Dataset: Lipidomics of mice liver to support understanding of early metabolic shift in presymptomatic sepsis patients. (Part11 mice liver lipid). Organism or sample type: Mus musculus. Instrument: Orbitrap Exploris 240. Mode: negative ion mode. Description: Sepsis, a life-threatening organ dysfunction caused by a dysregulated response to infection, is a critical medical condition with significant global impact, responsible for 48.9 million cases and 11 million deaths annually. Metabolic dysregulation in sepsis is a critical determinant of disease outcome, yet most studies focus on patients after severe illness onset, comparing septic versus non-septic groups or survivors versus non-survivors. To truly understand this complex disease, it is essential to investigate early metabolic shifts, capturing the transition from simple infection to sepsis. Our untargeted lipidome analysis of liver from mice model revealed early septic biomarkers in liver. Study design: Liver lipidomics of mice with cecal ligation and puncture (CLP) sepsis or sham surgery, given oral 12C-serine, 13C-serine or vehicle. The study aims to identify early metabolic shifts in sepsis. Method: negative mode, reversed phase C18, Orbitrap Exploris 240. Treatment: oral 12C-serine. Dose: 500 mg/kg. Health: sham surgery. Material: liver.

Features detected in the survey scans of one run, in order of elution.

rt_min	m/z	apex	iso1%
7.88	512.166	1.1e5	-
7.88	828.658	1.0e5	-
7.88	774.536	9.4e4	-
7.89	1004.440	2.4e5	53
7.89	858.454	2.3e5	-
7.90	249.978	5.0e5	-
7.90	796.466	3.3e5	-
7.90	235.926	3.0e5	-
7.90	225.897	2.5e5	-
7.90	239.949	2.4e5	-
7.90	998.423	2.1e5	58
7.90	215.868	2.1e5	-
7.90	883.434	1.5e5	-
7.90	217.865	1.4e5	-
7.90	207.837	1.4e5	-
7.90	229.920	1.3e5	-
7.90	212.911	1.1e5	-
7.90	205.988	1.1e5	-
7.90	241.946	1.1e5	-
7.90	504.135	9.9e4	-
7.90	229.874	9.8e4	-
7.90	239.903	9.4e4	-
7.90	929.433	8.9e4	-
7.91	942.470	1.4e5	72
7.91	877.124	1.2e5	-
7.92	219.845	2.0e5	-
7.92	864.454	1.2e5	-
7.93	221.842	1.6e5	-
7.93	205.840	1.1e5	-
7.94	1080.113	1.1e5	-
7.95	955.125	9.2e4	-
7.97	1092.104	4.1e5	71
7.97	242.943	3.0e5	-
7.97	1039.130	1.4e5	-
7.97	1068.065	1.3e5	90
7.97	1177.160	1.2e5	118
7.97	434.871	1.0e5	-
7.99	1065.214	3.9e5	-
7.99	993.201	3.4e5	-
7.99	1046.116	3.1e5	-
7.99	1067.206	2.5e5	53
7.99	440.888	1.7e5	-
7.99	1091.179	1.5e5	-
7.99	1063.125	9.4e4	-
8.00	1063.229	3.5e5	-
8.00	203.074	2.3e5	-
8.00	836.580	1.4e5	43
8.00	378.918	1.3e5	-
8.00	1055.097	1.2e5	-
8.00	1081.115	1.2e5	-
8.00	1114.227	1.2e5	-
8.00	987.153	1.1e5	-
8.00	938.536	1.0e5	-
8.00	508.876	1.0e5	-
8.00	989.209	9.6e4	-
8.00	294.885	9.4e4	-
8.01	972.221	6.5e5	45
8.01	995.199	5.4e5	65
8.01	976.233	2.5e5	-
8.01	985.213	1.9e5	-
8.01	995.126	1.8e5	73
8.01	1013.231	1.6e5	-
8.01	310.931	1.4e5	-
8.01	1037.210	1.4e5	101
8.01	891.469	9.1e4	-
8.02	1089.185	2.0e5	86
8.02	1007.151	1.7e5	52
8.02	595.101	1.4e5	-
8.02	248.900	1.3e5	-
8.02	1012.230	1.2e5	-
8.02	1076.110	1.2e5	100
8.02	890.588	9.9e4	-
8.02	954.435	9.9e4	-
8.02	731.178	9.6e4	-
8.03	225.025	6.7e5	-
8.03	669.119	3.4e5	-
8.03	741.160	3.2e5	-
8.03	994.201	2.8e5	-
8.03	1066.211	2.5e5	-
8.03	1031.459	2.0e5	-
8.03	1092.426	2.0e5	-
8.03	916.471	1.8e5	-
8.03	1034.159	1.8e5	96
8.03	1025.443	1.7e5	-
8.03	1006.155	1.6e5	-
8.03	885.463	1.5e5	-
8.04	298.046	4.4e5	-
8.04	1064.227	3.9e5	-
8.04	1028.194	2.8e5	-
8.04	299.044	2.6e5	-
8.04	986.213	2.1e5	83
8.04	1079.113	1.6e5	-
8.04	1095.101	1.5e5	-
8.04	1076.177	1.4e5	-
8.04	946.440	1.4e5	-
8.04	730.178	1.2e5	-
8.05	507.121	6.5e5	35
8.05	822.481	4.5e5	-
8.05	579.070	4.5e5	49
8.05	1090.105	3.5e5	92
8.05	671.118	2.3e5	-
8.05	879.507	1.8e5	-
8.05	1048.115	1.5e5	-
8.05	920.561	1.5e5	-
8.05	1160.413	1.2e5	-
8.05	729.177	1.1e5	-
8.05	988.152	1.1e5	-
8.05	1038.132	1.1e5	-
8.05	1014.230	1.0e5	-
8.05	1067.128	9.1e4	-
8.06	863.493	2.3e5	43
8.06	968.485	2.2e5	67
8.06	742.160	2.2e5	-
8.06	952.438	2.1e5	-
8.06	867.185	2.0e5	75
8.06	317.072	1.5e5	-
8.06	946.493	1.4e5	-
8.06	787.165	1.4e5	-
8.06	313.055	1.0e5	-
8.07	670.120	3.1e5	-
8.07	824.481	2.4e5	48
8.07	937.181	1.9e5	73
8.08	1024.438	3.7e5	-
8.08	1100.133	3.7e5	77
8.08	776.522	2.7e5	54
8.08	1047.116	2.3e5	-
8.08	909.448	1.5e5	-
8.08	890.462	1.5e5	-
8.09	862.490	4.8e5	-
8.09	1030.454	3.7e5	-
8.09	878.505	3.4e5	-
8.09	884.467	2.8e5	-
8.09	823.482	2.7e5	-
8.09	1005.152	2.4e5	-
8.09	978.442	1.9e5	-
8.09	343.995	1.6e5	-
8.09	910.453	1.6e5	66
8.09	927.561	1.2e5	-
8.09	1008.460	1.2e5	-
8.10	848.485	3.2e5	86
8.10	926.498	3.1e5	66
8.10	955.552	1.6e5	-
8.10	936.103	1.3e5	-
8.10	827.518	1.3e5	-
8.10	227.495	1.3e5	-
8.10	886.452	9.2e4	-
8.12	819.176	3.0e5	-
8.12	1098.444	1.5e5	-
8.12	951.456	1.4e5	-
8.12	1093.430	1.2e5	-
8.12	968.423	1.1e5	-
8.12	803.196	9.1e4	-
8.13	773.534	3.8e5	58
8.13	671.099	3.2e5	62
8.13	898.502	3.0e5	-
8.13	201.071	2.5e5	-
8.13	865.590	1.7e5	68
8.13	811.127	1.5e5	-
8.13	911.566	1.4e5	-
8.13	835.519	1.3e5	-
8.13	656.085	1.1e5	-
8.13	746.224	1.0e5	-
8.14	203.087	6.0e5	-
8.14	653.086	4.4e5	53
8.14	922.077	2.8e5	-
8.14	744.052	2.7e5	-
8.14	892.173	2.6e5	75
8.14	935.106	2.6e5	-
8.14	924.077	2.2e5	90
8.14	900.182	2.1e5	65
8.15	1480.037	2.6e5	101
8.16	859.185	3.0e5	76
8.16	744.209	2.6e5	-
8.16	794.142	2.5e5	-
8.16	952.183	2.3e5	-
8.16	593.123	2.2e5	-
8.16	955.129	1.6e5	-
8.16	862.596	1.3e5	-
8.16	919.206	1.0e5	-
8.17	845.468	3.7e5	-
8.17	899.184	3.7e5	-
8.17	845.564	2.4e5	-
8.17	820.547	2.3e5	-
8.17	744.069	2.1e5	-
8.17	839.185	2.1e5	-
8.17	920.562	1.5e5	-
8.17	796.598	1.5e5	-
8.17	863.181	1.1e5	-
8.17	751.131	9.9e4	-
8.18	203.082	2.4e5	-
8.18	881.541	1.6e5	-
8.18	832.589	1.3e5	-
8.18	866.455	1.0e5	-
8.19	874.160	5.8e5	-
8.19	933.107	5.5e5	-
8.19	934.106	5.3e5	-
8.19	906.151	3.7e5	49
8.19	810.566	2.8e5	55
8.19	923.078	2.0e5	-
8.19	1498.085	1.7e5	65
